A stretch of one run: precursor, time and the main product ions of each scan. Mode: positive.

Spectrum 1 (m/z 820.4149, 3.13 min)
strong (>30%): 820.415
medium (5-30%): 126.053 129.048 130.087 160.090 212.035 217.116 257.106 353.212 372.118 428.117 440.214 559.234 661.093

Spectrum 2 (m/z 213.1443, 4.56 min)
strong (>30%): 159.066
medium (5-30%): 89.038 91.051 105.033 120.044 130.063 131.059 145.052 158.060 160.077 168.087 172.074 177.039 191.054

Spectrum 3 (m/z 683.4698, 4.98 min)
strong (>30%): 353.228
medium (5-30%): 165.088 196.138 202.106 239.191 250.800 299.972 306.758 341.144 354.231 355.233 449.133 483.975 505.962

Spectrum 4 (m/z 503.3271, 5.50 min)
strong (>30%): 244.170 260.164
medium (5-30%): 98.105 110.076 129.896 159.078 184.071 216.119 235.092 242.146 245.168 246.175 261.169 267.115

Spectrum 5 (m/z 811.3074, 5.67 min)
strong (>30%): 425.135 426.139
medium (5-30%): 134.998 186.966 264.264 295.985 336.132 373.174 409.159 423.098 427.134 451.351 595.998 624.031

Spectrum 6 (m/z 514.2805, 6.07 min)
strong (>30%): 107.083 119.083
medium (5-30%): 86.091 101.067 103.052 104.060 117.068 120.086 135.078 143.091 145.966 192.047 219.024 335.214

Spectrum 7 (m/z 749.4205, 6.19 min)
strong (>30%): 437.190
medium (5-30%): 121.099 124.997 165.165 184.069 189.124 281.138 334.319 363.263 416.216 438.196 564.502 605.551 606.549

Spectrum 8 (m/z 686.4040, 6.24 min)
strong (>30%): 270.184 272.199
medium (5-30%): 271.187 273.201 437.196
weak (<5%): 136.076 141.089 216.139 273.248 286.974 407.181 421.011 549.485 647.290

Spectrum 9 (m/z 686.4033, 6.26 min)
strong (>30%): 272.199
medium (5-30%): 111.077 133.012 159.063 184.066 239.237 256.966 270.185 271.185 273.201 314.159 353.069 437.196 581.006

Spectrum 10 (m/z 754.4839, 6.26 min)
strong (>30%): 184.072 437.193 438.201
medium (5-30%): 185.079 238.912 267.925 275.124 348.007 356.198 378.240 437.253 526.963 544.186 710.196

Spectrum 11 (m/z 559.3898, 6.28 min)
strong (>30%): 272.200 288.194
medium (5-30%): 140.061 189.051 228.146 270.182 273.204 289.199 302.214 331.020 335.211 351.196 362.256 557.328

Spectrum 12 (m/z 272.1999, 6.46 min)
strong (>30%): 159.067 184.073 272.200
medium (5-30%): 92.059 94.069 99.984 115.918 162.050 164.106 171.064 172.074 186.100 198.085 201.071

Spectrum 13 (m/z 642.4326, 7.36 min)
strong (>30%): 301.139 364.281
medium (5-30%): 302.147 365.284 366.282 467.237
weak (<5%): 113.070 177.110 228.988 229.138 302.007 343.206 359.907 526.289

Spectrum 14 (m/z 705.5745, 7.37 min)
strong (>30%): 184.072 364.282
medium (5-30%): 365.284
weak (<5%): 86.094 185.075 366.290

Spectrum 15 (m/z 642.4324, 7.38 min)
strong (>30%): 301.139 364.280
medium (5-30%): 302.143 365.137 365.284 366.298 526.283
weak (<5%): 159.115 275.213 280.282 361.235 364.353 415.243 438.225

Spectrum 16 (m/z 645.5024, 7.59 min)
strong (>30%): 345.236
medium (5-30%): 106.047 133.082 343.221 346.238 347.251
weak (<5%): 165.121 221.135 251.250 293.183 319.221 323.252 352.313 547.474

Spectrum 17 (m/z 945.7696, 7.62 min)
strong (>30%): 345.236
medium (5-30%): 341.205 343.223 344.017 346.240 364.249 645.504 726.569
weak (<5%): 204.081 342.216 549.485 610.434 643.527 765.468

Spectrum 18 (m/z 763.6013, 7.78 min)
strong (>30%): 184.073
medium (5-30%): 171.148 184.168 185.075 293.275 321.241 339.288 575.506 576.516 589.476 617.517 760.547 761.466 763.591

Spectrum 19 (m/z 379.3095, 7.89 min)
strong (>30%): 379.311
medium (5-30%): 86.097 96.079 123.065 182.079 183.088 198.979 209.110 234.054 251.155 280.109 280.299 339.215 355.216

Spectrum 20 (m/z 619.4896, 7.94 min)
strong (>30%): 321.237
medium (5-30%): 79.052 184.068 203.174 215.047 287.227 317.331 322.240 322.283 323.243 324.241 339.281 525.366 616.347

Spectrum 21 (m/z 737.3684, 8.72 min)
strong (>30%): 164.007 184.072 549.491
medium (5-30%): 101.067 120.964 311.257 379.279 550.481 577.513 578.513 599.498 600.503 697.473 734.584

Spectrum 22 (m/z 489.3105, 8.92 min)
strong (>30%): 489.309
medium (5-30%): 124.079 136.059 139.122 176.061 196.160 267.040 285.911 299.266 311.080 327.244 339.281 361.183 430.284

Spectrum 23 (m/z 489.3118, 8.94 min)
strong (>30%): 489.312
weak (<5%): 136.068 149.044 173.839 199.055 201.047 214.244 257.208 270.106 331.107 337.347 443.325 471.435 487.322

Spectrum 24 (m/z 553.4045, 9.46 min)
strong (>30%): 252.265 264.266 265.269 282.277 411.381
medium (5-30%): 184.080 237.105 279.284 283.278 380.380 381.392 412.382 510.384 550.638

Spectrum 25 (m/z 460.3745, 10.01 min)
strong (>30%): 418.325 460.373
medium (5-30%): 171.106 202.154 203.083 239.092 279.091 283.241 347.165 386.194 387.727 419.326 443.240 458.457

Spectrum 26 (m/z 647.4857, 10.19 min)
strong (>30%): 645.474 647.485
medium (5-30%): 97.101 133.097 153.129 184.070 227.177 264.264 267.115 269.244 291.189 323.222 335.220 337.230

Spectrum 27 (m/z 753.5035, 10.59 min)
strong (>30%): 101.069 184.071
medium (5-30%): 86.090 102.072 119.084 138.089 145.086 175.134 186.957 319.221 339.293 346.140 403.184 611.493

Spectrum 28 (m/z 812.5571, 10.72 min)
strong (>30%): 117.088 184.071 203.128 810.595
medium (5-30%): 87.041 134.090 145.084 175.129 234.170 258.164 377.250 493.335 616.601 796.659

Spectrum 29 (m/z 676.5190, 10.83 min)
strong (>30%): 210.158 335.219 336.224 673.503 674.511 674.653 676.518
medium (5-30%): 109.096 124.010 216.166 408.193 423.303 504.332 672.098

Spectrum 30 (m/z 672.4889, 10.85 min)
strong (>30%): 227.126 335.222 391.249 672.489
medium (5-30%): 98.101 110.070 140.118 141.020 158.017 224.165 333.200 389.233 426.845 653.496

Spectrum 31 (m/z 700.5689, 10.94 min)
strong (>30%): 184.071
medium (5-30%): 124.995 185.070 264.266 265.268 267.199 520.514 521.506 631.505
weak (<5%): 112.074 161.130 252.264 321.198 643.515

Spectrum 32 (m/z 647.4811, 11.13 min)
strong (>30%): 264.266 588.538 647.484
medium (5-30%): 93.071 107.084 147.117 169.162 198.884 239.149 336.217 338.272 340.333 439.304 645.623

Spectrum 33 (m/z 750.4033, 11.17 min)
strong (>30%): 709.377 710.381 711.378
medium (5-30%): 121.098 184.070 605.547 606.551 607.556 617.555 712.379
weak (<5%): 75.956 238.257 615.482 709.485

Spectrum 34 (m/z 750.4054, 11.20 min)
strong (>30%): 709.377 710.381 711.374
medium (5-30%): 184.072 605.541 606.555 712.380
weak (<5%): 87.041 209.133 428.225 616.564 709.563 713.377 747.497

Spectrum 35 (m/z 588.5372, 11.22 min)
strong (>30%): 588.540
medium (5-30%): 114.121 147.119 178.050 215.170 218.910 251.130 277.146 295.198 315.231 320.330 374.153 374.192 573.464

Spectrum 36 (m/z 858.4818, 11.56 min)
strong (>30%): 119.083 427.250 428.251
medium (5-30%): 120.083 133.063 135.078 415.219 429.243 573.311 574.313 666.502 776.590 788.521 841.446

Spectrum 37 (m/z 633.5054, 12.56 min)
strong (>30%): 633.505
medium (5-30%): 107.961 185.885 212.244 265.266 267.118 271.234 280.921 312.259 315.291 321.248 383.256 631.483 631.586

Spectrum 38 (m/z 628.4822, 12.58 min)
strong (>30%): 560.496 561.503
medium (5-30%): 116.064 139.074 171.991 181.084 204.010 245.242 313.274 355.305 467.377 485.286 562.514 625.519

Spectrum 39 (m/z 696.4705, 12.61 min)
strong (>30%): 560.496 561.500 694.625
medium (5-30%): 105.003 123.119 133.025 197.222 257.141 285.275 298.022 311.298 370.363 560.589 562.507

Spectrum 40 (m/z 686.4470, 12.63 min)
strong (>30%): 560.499 561.499
medium (5-30%): 101.066 105.062 133.083 150.065 161.077 164.007 177.104 272.269 319.259 336.360 449.442 549.492

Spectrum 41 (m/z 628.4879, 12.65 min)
strong (>30%): 560.499 561.503
medium (5-30%): 85.926 90.973 209.142 238.202 243.254 313.265 314.275 337.276 351.293 446.894 452.370 562.507

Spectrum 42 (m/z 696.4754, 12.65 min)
strong (>30%): 560.497 561.501
medium (5-30%): 90.975 110.105 129.091 133.081 226.947 264.273 369.343 411.356 559.494 561.616 562.520 694.618

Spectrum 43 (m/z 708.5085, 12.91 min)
strong (>30%): 495.264 551.326 607.384 608.404 663.454 664.456 665.456
medium (5-30%): 100.085 127.091 144.077 497.267 510.569 552.329 706.603

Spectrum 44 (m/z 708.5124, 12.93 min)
strong (>30%): 495.269 551.326 607.393 608.394 609.394 663.453 664.457
medium (5-30%): 184.073 202.116 439.186 496.263 552.330 639.500 666.453

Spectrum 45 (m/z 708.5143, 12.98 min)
strong (>30%): 495.269 551.331 552.335 607.394 608.396 663.455 664.458
medium (5-30%): 307.113 439.206 496.272 553.337 609.404 665.462
weak (<5%): 666.465

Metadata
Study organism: Homo sapiens
Mass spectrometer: maXis
Preparation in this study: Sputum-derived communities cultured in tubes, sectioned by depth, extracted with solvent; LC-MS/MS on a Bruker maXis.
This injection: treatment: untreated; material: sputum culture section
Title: 3D WinCF Tubes
